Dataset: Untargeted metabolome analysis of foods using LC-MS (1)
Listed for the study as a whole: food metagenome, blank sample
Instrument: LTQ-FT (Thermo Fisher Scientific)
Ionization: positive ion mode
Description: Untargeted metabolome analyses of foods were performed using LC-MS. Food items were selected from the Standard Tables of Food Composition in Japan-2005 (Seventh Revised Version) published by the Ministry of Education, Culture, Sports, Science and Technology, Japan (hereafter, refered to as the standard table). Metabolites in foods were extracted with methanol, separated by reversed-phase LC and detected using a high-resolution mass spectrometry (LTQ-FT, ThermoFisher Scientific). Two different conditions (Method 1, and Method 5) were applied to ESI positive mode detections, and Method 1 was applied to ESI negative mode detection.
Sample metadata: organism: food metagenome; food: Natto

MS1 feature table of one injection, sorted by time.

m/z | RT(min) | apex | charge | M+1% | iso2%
928.899 | 44.92 | 2.7e5 | - | - | -
940.573 | 44.92 | 2.4e5 | - | - | -
816.441 | 44.92 | 2.4e5 | - | - | -
622.303 | 44.92 | 2.3e5 | - | - | -
904.358 | 44.92 | 2.1e5 | - | - | -
619.309 | 44.92 | 2.0e5 | - | - | -
572.366 | 44.92 | 2.0e5 | - | - | -
1039.993 | 44.92 | 1.9e5 | - | - | -
388.223 | 44.97 | 1.1e6 | 1 | 24 | -
1004.549 | 44.97 | 4.3e5 | - | - | -
775.406 | 44.97 | 3.5e5 | - | - | -
684.322 | 44.97 | 2.7e5 | - | - | -
1040.479 | 44.97 | 2.4e5 | - | - | -
906.472 | 44.97 | 1.8e5 | - | - | -
607.277 | 45.03 | 1.1e6 | 1 | 39 | -
668.306 | 45.03 | 7.5e5 | - | - | -
538.360 | 45.03 | 6.5e5 | - | - | -
582.294 | 45.03 | 5.4e5 | - | - | -
669.361 | 45.03 | 4.3e5 | - | - | -
520.315 | 45.03 | 2.2e5 | - | - | -
791.498 | 45.03 | 2.2e5 | - | - | -
902.470 | 45.03 | 1.8e5 | - | - | -
342.202 | 45.03 | 1.3e5 | - | - | -
936.409 | 45.10 | 9.6e5 | 1 | 58 | 19
1232.581 | 45.10 | 2.9e5 | - | - | -
473.276 | 45.10 | 2.2e5 | - | - | -
829.423 | 45.10 | 1.9e5 | - | - | -
822.372 | 45.10 | 1.9e5 | - | - | -
616.795 | 45.10 | 1.7e5 | - | - | -
446.266 | 45.10 | 1.7e5 | - | - | -
463.291 | 45.10 | 1.4e5 | - | - | -
570.349 | 45.17 | 9.3e5 | - | - | -
916.519 | 45.17 | 8.8e5 | 1 | 58 | -
666.862 | 45.17 | 6.9e5 | - | - | -
873.499 | 45.17 | 5.4e5 | - | - | -
847.784 | 45.17 | 4.0e5 | 3 | 109 | -
459.317 | 45.17 | 3.8e5 | - | - | -
458.760 | 45.17 | 3.4e5 | 2 | 43 | -
741.353 | 45.17 | 3.1e5 | - | - | -
487.313 | 45.17 | 2.9e5 | - | - | -
444.326 | 45.17 | 2.4e5 | - | - | -
628.297 | 45.17 | 2.2e5 | - | - | -
456.266 | 45.24 | 7.9e5 | 2 | 70 | -
349.212 | 45.24 | 7.2e5 | - | - | -
1236.645 | 45.24 | 6.1e5 | 2 | 104 | -
481.244 | 45.24 | 2.8e5 | - | - | -
435.262 | 45.24 | 2.4e5 | - | - | -
750.198 | 45.24 | 2.1e5 | - | - | -
959.666 | 45.24 | 1.7e5 | - | - | -
849.429 | 45.24 | 1.5e5 | - | - | -
1038.409 | 45.24 | 1.5e5 | - | - | -
897.963 | 45.24 | 1.5e5 | - | - | -
684.619 | 45.24 | 1.4e5 | - | - | -
1091.530 | 45.32 | 9.1e5 | 1 | 56 | 24
765.342 | 45.32 | 8.5e5 | - | - | -
503.119 | 45.32 | 5.4e5 | - | - | -
528.377 | 45.32 | 4.0e5 | - | - | -
417.249 | 45.32 | 3.3e5 | - | - | -
718.376 | 45.32 | 3.0e5 | 3 | 169 | -
849.444 | 45.32 | 2.5e5 | 1 | 42 | -
972.532 | 45.32 | 2.4e5 | - | - | -
622.308 | 45.32 | 2.3e5 | - | - | -
742.715 | 45.32 | 2.2e5 | - | - | -
701.404 | 45.32 | 2.0e5 | - | - | -
813.470 | 45.40 | 1.2e6 | - | - | -
733.346 | 45.40 | 6.9e5 | 2 | 74 | -
610.326 | 45.40 | 5.1e5 | 1 | 35 | -
406.179 | 45.40 | 4.0e5 | - | - | -
891.430 | 45.40 | 3.7e5 | - | - | -
612.645 | 45.40 | 2.2e5 | - | - | -
625.385 | 45.40 | 2.2e5 | - | - | -
410.209 | 45.40 | 2.2e5 | - | - | -
517.715 | 45.40 | 2.0e5 | - | - | -
429.307 | 45.45 | 1.1e6 | 1 | 26 | -
443.323 | 45.45 | 9.6e5 | - | - | -
993.035 | 45.45 | 9.3e5 | 2 | 131 | -
442.234 | 45.45 | 7.2e5 | 1 | 25 | -
558.351 | 45.45 | 5.1e5 | - | - | -
841.503 | 45.45 | 2.5e5 | - | - | -
1078.540 | 45.45 | 1.8e5 | - | - | -
585.396 | 45.45 | 1.5e5 | - | - | -
1122.343 | 45.45 | 1.5e5 | - | - | -
649.395 | 45.51 | 1.2e6 | 1 | 31 | -
851.983 | 45.51 | 7.8e5 | 2 | 104 | -
749.519 | 45.51 | 7.8e5 | - | - | -
828.486 | 45.51 | 4.5e5 | - | - | -
843.094 | 45.51 | 3.1e5 | - | - | -
614.171 | 45.51 | 1.7e5 | - | - | -
520.321 | 45.51 | 1.3e5 | - | - | -
715.537 | 45.57 | 1.2e6 | - | - | -
597.145 | 45.57 | 6.6e5 | - | - | -
951.554 | 45.57 | 6.3e5 | - | - | -
449.276 | 45.57 | 4.2e5 | - | - | -
434.265 | 45.57 | 2.7e5 | - | - | -
741.356 | 45.57 | 2.1e5 | - | - | -
603.363 | 45.57 | 1.3e5 | - | - | -
909.640 | 45.65 | 9.3e5 | 1 | 43 | -
706.273 | 45.65 | 7.7e5 | - | - | -
358.233 | 45.65 | 2.3e5 | - | - | -
415.294 | 45.65 | 2.2e5 | - | - | -
877.438 | 45.65 | 2.2e5 | - | - | -
1009.437 | 45.65 | 2.1e5 | - | - | -
913.521 | 45.69 | 1.3e6 | 1 | 49 | -
667.298 | 45.69 | 9.2e5 | 1 | 40 | -
696.303 | 45.69 | 8.7e5 | - | - | -
449.222 | 45.69 | 6.4e5 | 1 | 29 | -
726.407 | 45.69 | 2.7e5 | - | - | -
1123.557 | 45.69 | 2.4e5 | - | - | -
655.307 | 45.69 | 1.6e5 | - | - | -
541.303 | 45.75 | 1.1e6 | 1 | 35 | -
564.286 | 45.75 | 6.1e5 | 1 | 32 | -
546.329 | 45.75 | 3.0e5 | - | - | -
655.403 | 45.75 | 2.4e5 | - | - | -
652.804 | 45.75 | 1.6e5 | - | - | -
878.453 | 45.75 | 1.5e5 | - | - | -
518.300 | 45.75 | 1.3e5 | - | - | -
1107.560 | 45.79 | 9.2e5 | 1 | 60 | -
975.519 | 45.79 | 8.1e5 | 1 | 73 | -
1270.116 | 45.79 | 7.2e5 | 1 | 45 | -
428.182 | 45.79 | 4.3e5 | - | - | -
497.240 | 45.79 | 3.6e5 | 1 | 39 | -
499.351 | 45.79 | 1.9e5 | - | - | -
526.359 | 45.79 | 1.9e5 | - | - | -
604.333 | 45.79 | 1.9e5 | - | - | -
776.349 | 45.84 | 9.4e5 | 1 | 48 | -
668.434 | 45.84 | 5.1e5 | - | - | -
520.313 | 45.84 | 4.4e5 | - | - | -
539.288 | 45.84 | 3.7e5 | 1 | 46 | -
823.427 | 45.84 | 2.6e5 | - | - | -
964.825 | 45.84 | 2.3e5 | - | - | -
556.369 | 45.84 | 1.4e5 | - | - | -
391.177 | 45.90 | 1.2e6 | 1 | 24 | -
493.268 | 45.90 | 8.1e5 | 1 | 26 | -
555.281 | 45.90 | 5.5e5 | - | - | -
703.359 | 45.90 | 4.6e5 | 2 | 99 | -
412.223 | 45.90 | 3.9e5 | 1 | 30 | -
639.336 | 45.90 | 3.6e5 | - | - | -
774.311 | 45.90 | 3.4e5 | - | - | -
585.393 | 45.90 | 2.6e5 | - | - | -
967.425 | 45.90 | 2.2e5 | - | - | -
907.432 | 45.90 | 1.7e5 | - | - | -
503.189 | 45.90 | 1.5e5 | - | - | -
414.297 | 45.97 | 6.5e5 | 1 | 24 | -
841.501 | 45.97 | 2.9e5 | - | - | -
619.383 | 45.97 | 2.3e5 | - | - | -
1029.255 | 46.02 | 1.1e6 | 1 | 48 | -
506.298 | 46.02 | 8.6e5 | - | - | -
999.244 | 46.02 | 6.8e5 | - | - | -
586.381 | 46.02 | 6.6e5 | 1 | 43 | -
524.254 | 46.02 | 5.6e5 | - | - | -
825.756 | 46.02 | 3.6e5 | - | - | -
792.420 | 46.02 | 3.1e5 | 1 | 47 | -
514.303 | 46.02 | 2.6e5 | - | - | -
1205.617 | 46.07 | 8.0e5 | 1 | 41 | -
667.305 | 46.07 | 6.7e5 | - | - | -
633.256 | 46.07 | 4.5e5 | - | - | -
602.808 | 46.07 | 3.8e5 | 2 | 75 | -
689.379 | 46.07 | 3.6e5 | - | - | -
670.328 | 46.13 | 7.4e5 | 1 | 36 | -
271.060 | 46.13 | 2.8e5 | - | - | -
789.283 | 46.19 | 9.5e5 | 1 | 38 | -
388.224 | 46.19 | 5.1e5 | - | - | -
682.451 | 46.19 | 2.6e5 | - | - | -
1120.596 | 46.19 | 1.9e5 | - | - | -
477.787 | 46.26 | 1.0e6 | 1 | 22 | -
562.250 | 46.26 | 5.9e5 | 1 | 32 | -
488.288 | 46.26 | 3.3e5 | - | - | -
962.239 | 46.26 | 2.2e5 | - | - | -
690.381 | 46.26 | 1.8e5 | - | - | -
507.282 | 46.32 | 1.2e6 | 1 | 31 | -
684.465 | 46.32 | 1.1e6 | 1 | 40 | -
803.470 | 46.32 | 8.8e5 | 1 | 51 | -
558.387 | 46.32 | 3.7e5 | 1 | 35 | -
908.376 | 46.32 | 3.5e5 | - | - | -
832.451 | 46.32 | 2.6e5 | 2 | 55 | -
512.345 | 46.32 | 2.3e5 | - | - | -
616.279 | 46.32 | 2.0e5 | - | - | -
677.014 | 46.32 | 1.7e5 | - | - | -
742.342 | 46.39 | 1.0e6 | 1 | 44 | -
467.229 | 46.39 | 9.5e5 | 1 | 30 | -
1033.261 | 46.39 | 8.5e5 | - | - | -
462.214 | 46.39 | 7.7e5 | - | - | -
926.335 | 46.39 | 7.4e5 | - | - | -
580.277 | 46.39 | 7.2e5 | 1 | 44 | -
752.343 | 46.39 | 6.4e5 | - | - | -
668.435 | 46.39 | 4.9e5 | - | - | -
211.144 | 46.39 | 4.8e5 | - | - | -
608.367 | 46.39 | 4.2e5 | - | - | -
680.329 | 46.39 | 2.9e5 | - | - | -
677.856 | 46.43 | 8.0e5 | 2 | 82 | -
562.324 | 46.43 | 7.6e5 | - | - | -
802.317 | 46.43 | 6.1e5 | - | - | -
455.323 | 46.43 | 5.5e5 | - | - | -
673.415 | 46.43 | 4.3e5 | - | - | -
855.499 | 46.43 | 4.1e5 | 1 | 55 | -
760.424 | 46.43 | 3.4e5 | - | - | -
1091.557 | 46.43 | 2.8e5 | 1 | 43 | -
960.534 | 46.43 | 1.7e5 | - | - | -
597.145 | 46.43 | 1.7e5 | - | - | -
1127.624 | 46.43 | 1.6e5 | - | - | -
